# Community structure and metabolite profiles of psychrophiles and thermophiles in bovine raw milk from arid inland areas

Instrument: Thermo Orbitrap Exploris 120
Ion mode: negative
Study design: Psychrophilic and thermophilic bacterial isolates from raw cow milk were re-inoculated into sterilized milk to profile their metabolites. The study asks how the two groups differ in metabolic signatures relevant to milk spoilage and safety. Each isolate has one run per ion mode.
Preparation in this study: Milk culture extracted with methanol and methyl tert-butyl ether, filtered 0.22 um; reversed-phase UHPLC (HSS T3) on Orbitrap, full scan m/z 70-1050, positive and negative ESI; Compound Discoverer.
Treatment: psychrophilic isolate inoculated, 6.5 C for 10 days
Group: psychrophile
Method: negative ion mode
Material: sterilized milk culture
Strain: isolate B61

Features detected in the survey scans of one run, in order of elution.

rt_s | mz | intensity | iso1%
193 | 111.020 | 4.7e4 | -
194 | 101.025 | 8.2e4 | -
195 | 183.050 | 1.4e4 | -
195 | 194.925 | 1.4e4 | -
196 | 182.046 | 1.3e5 | -
197 | 301.000 | 3.4e4 | -
197 | 146.961 | 5.4e4 | -
199 | 101.025 | 7.8e4 | -
199 | 240.044 | 1.5e4 | -
200 | 436.868 | 1.6e4 | -
200 | 122.025 | 4.0e4 | -
201 | 185.028 | 2.0e4 | -
201 | 194.925 | 1.8e4 | -
201 | 194.897 | 1.5e4 | -
201 | 324.883 | 1.9e4 | -
202 | 341.070 | 1.3e5 | 18
203 | 213.964 | 1.5e4 | -
204 | 194.918 | 1.8e4 | -
205 | 111.020 | 5.1e4 | -
206 | 130.088 | 5.2e4 | -
206 | 194.925 | 1.8e4 | -
207 | 101.025 | 7.9e4 | -
207 | 343.086 | 3.4e4 | 20
208 | 194.918 | 1.8e4 | -
208 | 209.082 | 1.5e4 | -
208 | 194.924 | 1.5e4 | -
209 | 101.025 | 7.8e4 | -
209 | 111.020 | 5.0e4 | -
210 | 229.145 | 1.7e4 | -
211 | 322.887 | 4.2e4 | -
211 | 452.845 | 1.7e4 | -
211 | 194.924 | 1.3e4 | -
212 | 130.088 | 4.9e4 | -
213 | 146.924 | 3.8e4 | -
213 | 194.924 | 1.8e4 | -
213 | 214.145 | 1.7e4 | -
214 | 101.025 | 7.9e4 | -
214 | 183.103 | 1.5e4 | -
215 | 323.885 | 1.4e4 | -
215 | 130.088 | 5.5e4 | -
216 | 385.166 | 1.4e4 | -
216 | 194.924 | 1.7e4 | -
217 | 192.929 | 3.7e4 | -
218 | 111.020 | 5.2e4 | -
218 | 194.924 | 1.7e4 | -
219 | 195.914 | 1.5e4 | -
220 | 148.919 | 1.7e4 | -
220 | 195.914 | 1.6e4 | -
220 | 244.998 | 1.3e4 | -
221 | 343.086 | 1.9e4 | -
221 | 194.925 | 1.6e4 | -
221 | 271.065 | 3.8e4 | 19
222 | 194.918 | 1.8e4 | -
223 | 194.924 | 1.8e4 | -
224 | 101.025 | 8.0e4 | -
224 | 375.131 | 1.3e4 | -
224 | 212.980 | 1.1e5 | 5
224 | 421.137 | 2.0e4 | -
224 | 168.990 | 1.4e5 | 5
224 | 194.917 | 2.0e4 | -
224 | 149.937 | 1.5e4 | -
225 | 101.025 | 7.8e4 | -
226 | 207.012 | 2.8e4 | -
227 | 401.031 | 2.8e4 | 23
228 | 168.990 | 1.9e5 | -
228 | 227.039 | 5.6e4 | 9
228 | 361.151 | 2.9e4 | -
228 | 390.875 | 1.9e4 | -
228 | 101.025 | 7.8e4 | 8
229 | 213.026 | 3.2e4 | -
229 | 130.088 | 6.0e4 | -
230 | 121.030 | 8.2e4 | -
230 | 345.102 | 2.5e4 | 19
231 | 195.914 | 1.4e4 | -
231 | 121.030 | 9.9e4 | 8
231 | 201.113 | 1.7e4 | -
231 | 321.099 | 1.4e4 | -
231 | 102.934 | 2.4e4 | -
231 | 103.040 | 2.3e4 | -
232 | 382.130 | 1.4e4 | -
232 | 319.134 | 2.0e4 | -
232 | 228.030 | 3.6e4 | -
233 | 122.025 | 4.4e4 | -
233 | 183.005 | 3.5e4 | -
233 | 355.110 | 1.7e4 | -
233 | 291.026 | 1.5e4 | -
233 | 199.134 | 1.7e4 | -
234 | 194.918 | 2.1e4 | -
234 | 275.054 | 1.9e4 | -
234 | 169.087 | 1.7e4 | -
234 | 166.051 | 2.2e4 | -
234 | 450.995 | 4.0e4 | 24
234 | 211.099 | 2.4e4 | -
235 | 182.010 | 8.7e4 | 10
235 | 341.074 | 7.1e4 | 16
235 | 207.067 | 1.4e4 | -
236 | 311.198 | 3.8e4 | 21
236 | 221.082 | 3.7e4 | 15
237 | 144.916 | 2.4e4 | -
237 | 330.999 | 3.9e4 | -
237 | 470.136 | 1.9e4 | -
237 | 193.927 | 1.4e4 | -
237 | 223.098 | 1.3e4 | -
238 | 228.161 | 3.2e4 | -
238 | 373.043 | 2.1e4 | -
239 | 418.220 | 2.0e4 | -
239 | 455.150 | 7.7e4 | 36
239 | 309.102 | 1.6e4 | -
239 | 173.056 | 1.5e4 | -
240 | 457.166 | 2.8e4 | 32
240 | 431.229 | 1.8e4 | -
240 | 357.240 | 1.6e5 | 19
241 | 243.161 | 1.7e5 | 15
242 | 130.088 | 6.0e4 | 11
242 | 405.192 | 1.3e4 | -
242 | 315.182 | 2.1e4 | -
242 | 549.105 | 1.9e4 | -
242 | 383.030 | 1.4e4 | -
243 | 129.056 | 1.1e5 | -
245 | 145.015 | 1.4e4 | -
245 | 341.074 | 2.9e4 | -
245 | 159.067 | 1.6e4 | -
245 | 225.009 | 1.5e4 | -
245 | 227.129 | 4.5e4 | -
245 | 197.021 | 2.0e4 | -
246 | 195.914 | 1.5e4 | -
246 | 130.088 | 6.5e4 | -
246 | 135.045 | 2.8e4 | -
246 | 239.129 | 2.7e4 | -
246 | 257.140 | 2.5e4 | -
246 | 213.150 | 1.7e4 | -
247 | 306.041 | 2.4e4 | -
247 | 193.051 | 1.6e4 | -
247 | 401.088 | 3.9e4 | -
248 | 129.056 | 1.2e5 | -
248 | 127.898 | 1.7e4 | -
248 | 215.129 | 1.5e4 | -
248 | 197.119 | 1.4e4 | -
248 | 171.067 | 2.1e4 | -
248 | 395.072 | 1.8e4 | -
249 | 447.188 | 6.2e4 | 28
249 | 271.121 | 5.5e4 | 19
249 | 103.040 | 2.0e4 | -
249 | 173.055 | 1.3e4 | -
249 | 129.056 | 1.1e5 | -
249 | 189.077 | 1.4e4 | -
249 | 241.054 | 8.4e4 | 15
250 | 194.916 | 2.7e4 | -
250 | 100.934 | 7.0e4 | -
250 | 196.025 | 3.1e4 | -
250 | 197.910 | 2.7e4 | -
250 | 272.105 | 1.4e4 | -
250 | 116.934 | 1.3e4 | -
251 | 143.916 | 1.7e5 | -
251 | 130.088 | 6.5e4 | -
251 | 195.913 | 3.0e4 | -
251 | 414.214 | 2.2e4 | -
251 | 269.140 | 1.5e4 | -
251 | 306.041 | 3.1e4 | 23
251 | 475.161 | 1.4e4 | -
252 | 100.934 | 8.2e4 | -
252 | 154.947 | 2.9e4 | -
252 | 129.056 | 1.1e5 | -
252 | 123.902 | 7.8e4 | -
252 | 194.918 | 2.6e4 | -
252 | 244.986 | 1.6e5 | 7
252 | 180.990 | 5.3e4 | -
253 | 229.145 | 1.9e4 | -
253 | 376.858 | 1.7e4 | -
253 | 355.020 | 1.4e4 | -
253 | 206.944 | 2.5e4 | -
253 | 236.079 | 1.4e4 | -
253 | 129.056 | 1.1e5 | -
253 | 204.947 | 3.0e4 | -
254 | 342.102 | 3.3e4 | 27
254 | 240.994 | 2.7e4 | -
254 | 194.897 | 2.2e4 | -
254 | 239.129 | 1.4e5 | 17
254 | 195.139 | 5.7e4 | -
254 | 193.100 | 1.4e4 | -
254 | 117.929 | 1.9e5 | -
254 | 101.025 | 8.5e4 | -
254 | 130.088 | 6.9e4 | -
254 | 461.098 | 5.3e4 | -
254 | 324.022 | 4.9e4 | -
255 | 318.905 | 2.4e4 | -
255 | 316.908 | 1.6e4 | -
255 | 194.925 | 1.9e4 | -
255 | 325.203 | 2.2e4 | -
255 | 199.098 | 2.0e4 | -
256 | 101.025 | 8.3e4 | -
256 | 224.057 | 1.3e4 | -
256 | 221.082 | 3.4e4 | -
256 | 462.099 | 1.9e4 | -
257 | 257.176 | 3.9e4 | 19
257 | 339.229 | 1.8e5 | 20
257 | 236.097 | 8.9e4 | -
257 | 439.155 | 3.1e4 | 39
258 | 193.091 | 1.4e4 | -
259 | 230.987 | 5.3e4 | -
